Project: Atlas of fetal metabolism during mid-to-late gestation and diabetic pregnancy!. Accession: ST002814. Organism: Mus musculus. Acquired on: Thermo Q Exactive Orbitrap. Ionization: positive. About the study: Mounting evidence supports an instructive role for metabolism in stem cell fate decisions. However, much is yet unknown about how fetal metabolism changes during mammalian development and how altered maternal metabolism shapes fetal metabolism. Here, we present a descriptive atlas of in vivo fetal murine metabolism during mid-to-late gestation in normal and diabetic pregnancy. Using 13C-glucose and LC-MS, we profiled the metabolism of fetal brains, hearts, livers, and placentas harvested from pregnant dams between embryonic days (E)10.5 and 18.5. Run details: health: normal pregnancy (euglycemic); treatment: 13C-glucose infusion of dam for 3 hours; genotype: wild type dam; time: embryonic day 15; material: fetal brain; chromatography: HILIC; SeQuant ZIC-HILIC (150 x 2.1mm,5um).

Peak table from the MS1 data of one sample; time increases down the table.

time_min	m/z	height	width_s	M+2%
4.18	252.124	4.3e4	22	-
4.18	330.058	4.1e4	39	-
4.18	139.097	3.7e4	16	-
4.18	269.073	3.5e4	29	-
4.18	212.108	3.5e4	61	-
4.18	247.091	3.3e4	22	-
4.18	200.127	3.0e4	48	-
4.18	159.062	2.9e4	35	-
4.18	194.047	2.8e4	29	-
4.18	229.234	2.2e4	38	-
4.18	480.160	2.1e4	29	-
4.18	164.037	2.0e4	19	-
4.18	227.113	1.7e4	26	-
4.18	122.081	1.4e4	99	-
4.18	231.096	1.4e4	22	-
4.18	251.053	1.3e4	19	-
4.23	158.081	1.2e5	39	-
4.23	601.331	3.3e4	42	-
4.23	248.063	2.6e4	32	-
4.23	329.082	2.3e4	36	-
4.23	172.109	1.4e4	39	-
4.28	176.091	6.7e4	102	-
4.28	250.103	4.7e4	19	-
4.28	137.003	3.8e4	29	-
4.28	253.128	3.3e4	35	-
4.28	362.119	2.3e4	16	-
4.28	101.060	1.7e4	29	-
4.28	212.120	1.6e4	48	-
4.28	117.102	1.5e4	22	-
4.34	200.236	1.5e5	42	-
4.34	132.095	1.3e5	35	-
4.34	168.076	9.8e4	35	-
4.34	148.096	8.8e4	32	-
4.34	268.174	3.0e4	16	-
4.34	254.139	2.8e4	13	-
4.34	350.142	2.7e4	39	-
4.34	275.159	2.4e4	19	-
4.34	273.083	2.3e4	23	-
4.34	215.102	1.9e4	115	-
4.34	201.123	1.7e4	36	-
4.34	271.139	1.5e4	22	-
4.34	104.082	1.3e4	74	-
4.39	212.105	1.1e5	42	-
4.39	212.111	9.7e4	19	-
4.39	138.042	8.8e4	23	-
4.39	118.050	7.4e4	26	-
4.39	212.103	6.7e4	54	-
4.39	137.027	5.7e4	26	-
4.39	137.051	4.6e4	16	-
4.39	231.107	4.4e4	29	-
4.39	129.102	4.3e4	19	-
4.39	324.127	3.7e4	45	-
4.39	161.091	3.6e4	29	-
4.39	438.195	3.3e4	13	-
4.39	144.120	3.1e4	23	-
4.39	232.128	3.1e4	36	-
4.39	137.050	2.9e4	16	-
4.39	221.091	2.9e4	29	-
4.39	210.078	2.9e4	26	-
4.39	298.184	2.8e4	16	-
4.39	317.063	2.1e4	20	-
4.45	222.106	1.9e5	32	17
4.45	220.100	1.5e5	29	-
4.45	221.103	1.3e5	29	-
4.45	192.064	1.1e5	26	-
4.45	133.099	9.8e4	45	-
4.45	267.132	7.7e4	35	-
4.45	345.129	6.9e4	23	-
4.45	295.065	6.6e4	26	-
4.45	173.128	6.2e4	32	-
4.45	87.100	4.9e4	42	-
4.45	233.112	4.9e4	35	-
4.45	420.177	4.9e4	23	-
4.45	137.040	4.2e4	16	-
4.45	136.075	3.9e4	20	-
4.45	364.134	3.6e4	23	-
4.45	353.200	2.9e4	26	-
4.45	269.136	2.5e4	26	-
4.45	233.041	1.6e4	16	-
4.45	104.059	1.4e4	109	-
4.50	132.142	2.0e5	16	-
4.50	370.232	1.8e5	39	-
4.50	132.097	1.8e5	35	-
4.50	130.049	1.6e5	48	-
4.50	231.073	1.3e5	26	-
4.50	165.085	1.3e5	23	-
4.50	198.086	9.3e4	29	-
4.50	350.190	8.1e4	26	-
4.50	190.082	6.9e4	26	-
4.50	307.149	6.0e4	39	-
4.50	261.119	5.8e4	70	-
4.50	241.111	5.7e4	32	-
4.50	258.093	5.6e4	26	-
4.50	243.085	4.9e4	26	-
4.50	326.179	4.8e4	16	-
4.50	352.196	3.9e4	23	-
4.50	176.065	3.7e4	39	-
4.50	300.119	3.5e4	23	-
4.50	351.193	3.5e4	29	-
4.50	102.091	3.4e4	141	-
4.50	432.236	3.3e4	144	-
4.50	131.053	2.9e4	35	-
4.50	322.159	2.7e4	23	-
4.50	100.111	2.7e4	23	-
4.50	137.088	2.4e4	23	-
4.50	409.066	1.8e4	16	-
4.50	394.187	1.6e4	80	-
4.56	241.078	1.8e5	29	-
4.56	132.119	1.7e5	26	-
4.56	206.095	1.5e5	32	-
4.56	206.164	1.1e5	22	-
4.56	206.206	9.2e4	29	-
4.56	200.175	8.3e4	19	-
4.56	244.088	6.1e4	32	-
4.56	242.082	5.3e4	32	-
4.56	413.139	4.8e4	32	-
4.56	197.077	3.9e4	19	-
4.56	152.070	3.7e4	26	-
4.56	132.056	3.3e4	29	-
4.56	121.057	3.2e4	19	-
4.56	307.092	2.3e4	16	-
4.56	373.162	2.2e4	13	-
4.61	204.135	1.7e5	35	25
4.61	204.109	1.7e5	32	-
4.61	76.076	1.6e5	29	-
4.61	175.001	1.5e5	35	-
4.61	204.106	1.3e5	29	-
4.61	187.107	1.2e5	32	-
4.61	204.081	9.9e4	26	-
4.61	102.066	9.0e4	35	-
4.61	132.112	6.3e4	39	-
4.61	206.169	5.0e4	19	-
4.61	132.081	4.8e4	26	-
4.61	321.040	4.8e4	26	-
4.61	121.036	3.7e4	19	-
4.61	121.086	3.4e4	19	-
4.61	399.017	2.8e4	26	-
4.66	85.028	1.9e5	22	-
4.66	132.061	1.9e5	22	-
4.66	132.086	1.8e5	45	-
4.66	132.141	1.5e5	16	-
4.66	132.091	8.0e4	26	-
4.66	122.069	6.7e4	29	-
4.66	132.108	6.6e4	45	-
4.66	132.122	6.4e4	29	-
4.66	132.110	6.1e4	23	-
4.66	514.309	5.7e4	32	-
4.66	102.091	5.0e4	22	-
4.66	100.111	4.1e4	22	-
4.66	101.071	3.8e4	245	-
4.66	147.056	3.4e4	26	-
4.66	257.052	2.7e4	23	-
4.66	370.113	1.6e4	19	-
4.66	178.035	1.5e4	141	-
4.71	118.051	2.1e5	16	-
4.71	204.103	1.9e5	26	-
4.71	204.163	1.3e5	32	-
4.71	186.112	1.1e5	35	-
4.71	145.049	9.1e4	36	-
4.71	204.147	7.6e4	35	-
4.71	217.117	7.0e4	38	-
4.71	207.125	4.2e4	51	-
4.71	392.146	2.4e4	26	-
4.71	191.102	2.2e4	26	-
4.77	202.118	1.5e5	32	-
4.77	320.180	1.2e5	26	-
4.77	205.156	9.1e4	26	-
4.77	209.068	6.4e4	68	-
4.77	445.162	5.6e4	74	-
4.77	204.355	4.7e4	26	-
4.77	205.118	4.4e4	54	-
4.77	227.042	3.3e4	22	-
4.82	118.077	2.0e5	28	-
4.82	150.076	1.8e5	19	-
4.82	193.094	1.5e5	71	-
4.82	150.035	1.0e5	13	-
4.82	206.137	9.9e4	35	-
4.82	204.100	9.1e4	16	-
4.82	150.083	5.0e4	25	-
4.82	400.180	4.5e4	28	-
4.82	172.060	3.9e4	32	-
4.82	206.090	3.0e4	19	-
4.82	150.112	2.7e4	29	-
4.82	154.071	2.6e4	57	-
4.87	151.057	1.6e5	25	-
4.87	338.136	7.2e4	22	-
4.87	321.200	6.9e4	25	-
4.87	235.079	6.7e4	77	-
4.87	388.188	6.5e4	32	-
4.87	194.022	6.4e4	19	-
4.87	268.102	4.2e4	25	-
4.87	159.076	2.7e4	60	-
4.87	84.081	2.2e4	45	-
4.93	150.078	2.2e5	22	-
4.93	235.164	2.0e5	29	-
4.93	150.063	1.1e5	19	-
4.93	150.066	1.1e5	22	-
4.93	307.042	8.8e4	22	-
4.93	418.137	8.7e4	22	-
4.93	151.055	7.9e4	29	-
4.93	176.139	7.8e4	32	-
4.93	227.063	6.5e4	22	-
4.93	102.055	5.0e4	38	-
4.93	150.031	4.1e4	25	-
4.93	172.039	3.9e4	16	-
4.93	171.108	2.8e4	28	-
4.93	227.113	2.5e4	28	-
4.93	74.023	2.4e4	16	-
4.93	155.044	2.3e4	35	-
4.98	243.052	1.6e5	19	-
4.98	150.106	1.6e5	19	-
4.98	119.016	1.5e5	22	-
4.98	136.042	1.2e5	22	-
4.98	118.093	1.1e5	35	-
4.98	150.010	8.9e4	32	-
4.98	204.042	6.3e4	22	-
4.98	252.161	5.4e4	32	-
4.98	288.190	4.3e4	29	-
4.98	249.060	4.1e4	16	-
4.98	166.097	3.0e4	108	-
4.98	310.174	2.3e4	73	-
4.98	250.091	2.3e4	32	-
5.03	150.038	1.6e5	22	-
5.03	176.127	6.4e4	28	-
5.03	375.201	5.2e4	19	-
5.03	372.149	4.8e4	25	-
5.03	150.075	4.8e4	22	-
5.03	341.134	4.5e4	22	-
5.03	336.175	2.8e4	13	-
5.03	420.195	2.6e4	57	-
5.03	336.191	2.6e4	25	-
5.03	133.079	1.7e4	47	-
5.08	146.059	2.0e5	28	-
5.08	144.080	1.2e5	28	-
5.08	147.076	9.8e4	31	-
5.08	118.065	6.9e4	35	-
5.08	170.059	5.5e4	25	-
5.08	218.113	5.4e4	47	-
5.08	132.080	4.9e4	54	-
5.08	406.179	4.2e4	44	-
5.08	129.065	4.1e4	28	-
5.08	443.226	3.7e4	22	-
5.08	308.159	3.6e4	22	-
5.08	456.101	3.4e4	41	-
5.08	616.070	2.3e4	34	-
5.08	208.091	2.3e4	22	-
5.08	135.066	2.1e4	41	-
5.08	409.171	1.8e4	12	-
5.08	155.106	1.5e4	41	-
5.14	139.049	1.7e5	25	-
5.14	164.091	1.3e5	76	-
5.14	159.091	7.9e4	28	-
5.14	132.065	7.7e4	25	-
5.14	114.055	6.4e4	28	-
5.14	423.181	6.2e4	216	-
5.14	182.047	4.5e4	25	-
5.14	205.020	4.5e4	25	-
5.14	201.086	4.2e4	41	-
5.14	191.054	4.0e4	25	-
5.14	106.050	3.9e4	28	-
5.14	538.093	3.1e4	28	-
5.19	245.160	2.1e5	28	-
5.19	261.143	1.9e5	28	-
5.19	205.081	1.5e5	28	-
5.19	146.080	1.0e5	28	-
5.19	258.107	1.0e5	22	-
5.19	118.104	8.9e4	16	-
5.19	327.006	6.5e4	41	-
5.19	483.117	6.4e4	16	-
5.19	261.083	6.3e4	19	-
5.19	119.070	5.1e4	25	-
5.19	428.079	4.4e4	16	-
5.19	184.071	3.6e4	25	-
5.19	512.096	3.2e4	25	-
5.19	509.113	3.0e4	19	-
5.19	380.189	2.9e4	50	-
5.19	212.138	2.8e4	41	-
5.19	236.112	2.8e4	47	-
5.19	275.159	2.8e4	31	-
5.19	244.117	2.7e4	47	-
5.19	410.122	2.7e4	16	-
5.19	759.567	2.4e4	28	-
5.19	401.245	2.4e4	41	-
5.19	174.075	2.1e4	44	-
5.19	230.113	2.1e4	31	-
5.19	257.123	1.8e4	31	-
5.24	239.007	1.1e5	25	-
5.24	445.059	9.8e4	28	-
5.24	256.164	9.4e4	50	-
5.24	645.103	8.2e4	22	-
5.24	232.093	7.3e4	16	-
5.24	162.112	6.5e4	34	-
5.24	412.138	4.7e4	16	-
5.24	656.145	4.3e4	25	-
5.24	322.051	4.3e4	22	-
5.24	382.091	3.7e4	19	-
5.24	232.117	3.7e4	25	-
5.24	527.050	3.3e4	19	-
5.24	450.094	3.3e4	25	-
5.24	244.074	2.9e4	16	-
5.24	439.051	2.8e4	16	-
5.24	509.040	2.8e4	19	-
5.24	190.049	2.5e4	54	-
5.24	653.087	2.4e4	12	-
5.24	634.163	2.3e4	19	-
5.24	178.085	2.1e4	19	-
5.24	246.109	2.0e4	13	-
5.24	212.148	1.6e4	31	-
5.24	786.595	1.4e4	22	-
5.29	371.156	1.5e5	22	-
5.29	279.028	1.1e5	22	-
5.29	295.127	9.4e4	25	-
5.29	245.015	8.6e4	34	-
5.29	215.093	6.9e4	47	-
5.29	301.010	6.5e4	31	-
5.29	201.082	5.8e4	16	-
5.29	431.062	5.2e4	22	-
5.29	197.057	4.9e4	22	-
5.29	501.054	4.7e4	19	-
5.29	138.073	4.3e4	25	-
5.29	199.063	4.3e4	25	-
5.29	201.128	3.9e4	19	-
5.29	215.138	3.8e4	63	-
5.29	234.096	3.8e4	25	-
5.29	409.081	3.7e4	19	-
5.29	201.023	3.6e4	16	-
5.29	101.060	3.1e4	22	-
5.29	191.110	2.9e4	54	-
5.29	165.030	2.7e4	22	-
5.29	287.014	2.4e4	19	-
5.29	730.533	1.5e4	25	-
5.35	348.140	2.1e5	16	-
5.35	212.128	1.7e5	19	-
5.35	212.083	1.5e5	44	-
5.35	212.086	1.5e5	38	-
5.35	266.122	1.2e5	22	-
5.35	158.044	7.9e4	25	-
5.35	359.183	5.9e4	22	-
5.35	192.049	4.4e4	38	-
5.35	212.076	3.6e4	22	-
5.35	260.069	3.5e4	22	-
5.35	238.127	3.3e4	34	-
5.35	201.018	2.8e4	25	-
5.35	466.117	2.7e4	19	-
5.35	196.079	2.6e4	57	-
5.35	249.107	2.5e4	22	-
5.35	667.083	2.2e4	22	-
5.35	171.137	2.2e4	44	-
5.35	227.069	2.2e4	41	-
5.35	228.231	1.5e4	19	-
5.35	122.081	1.5e4	16	-
5.35	104.099	1.4e4	19	-
5.35	213.159	1.2e4	22	-
5.40	455.178	1.9e5	22	11
5.40	224.112	1.7e5	31	-
5.40	212.111	1.0e5	19	-
5.40	212.010	8.9e4	13	-
5.40	396.106	6.6e4	13	-
5.40	188.127	6.0e4	38	-
5.40	217.154	5.1e4	25	-
5.40	203.102	5.0e4	63	-
5.40	250.127	4.7e4	19	-
5.40	212.052	3.8e4	44	-
5.40	197.053	3.6e4	22	-
5.40	238.073	3.4e4	19	-
5.40	422.102	3.4e4	13	-
5.40	278.122	3.1e4	16	-
5.40	104.082	2.6e4	50	-
5.40	246.132	2.5e4	54	-
5.40	429.243	2.5e4	35	-
5.40	245.089	2.4e4	22	-
5.40	186.075	2.1e4	28	-
5.40	354.283	1.4e4	32	-
5.45	118.101	1.8e5	19	-
5.45	118.121	7.2e4	16	-
5.45	292.149	6.6e4	16	-
5.45	152.037	4.6e4	25	-
5.45	312.164	3.6e4	19	-
5.45	164.066	3.4e4	54	-
5.45	188.091	3.3e4	41	-
5.45	182.102	3.0e4	25	-
5.45	177.086	2.8e4	25	-
5.45	408.106	2.1e4	13	-
5.45	277.084	1.7e4	16	-
5.45	301.149	1.5e4	28	-
5.45	180.101	1.5e4	32	-
5.45	244.189	1.3e4	19	-
5.50	212.063	1.4e5	28	-
5.50	356.216	9.6e4	25	-
5.50	378.131	8.2e4	25	-
5.50	304.149	6.7e4	22	-
5.50	164.073	6.4e4	22	-
5.50	166.107	5.1e4	32	-
5.50	127.050	4.3e4	29	-
5.50	339.174	3.3e4	19	-
5.50	104.059	2.4e4	35	-
5.50	147.047	2.3e4	16	-
5.50	500.294	2.0e4	16	-
5.50	435.206	1.9e4	25	-
5.50	353.190	1.8e4	13	-
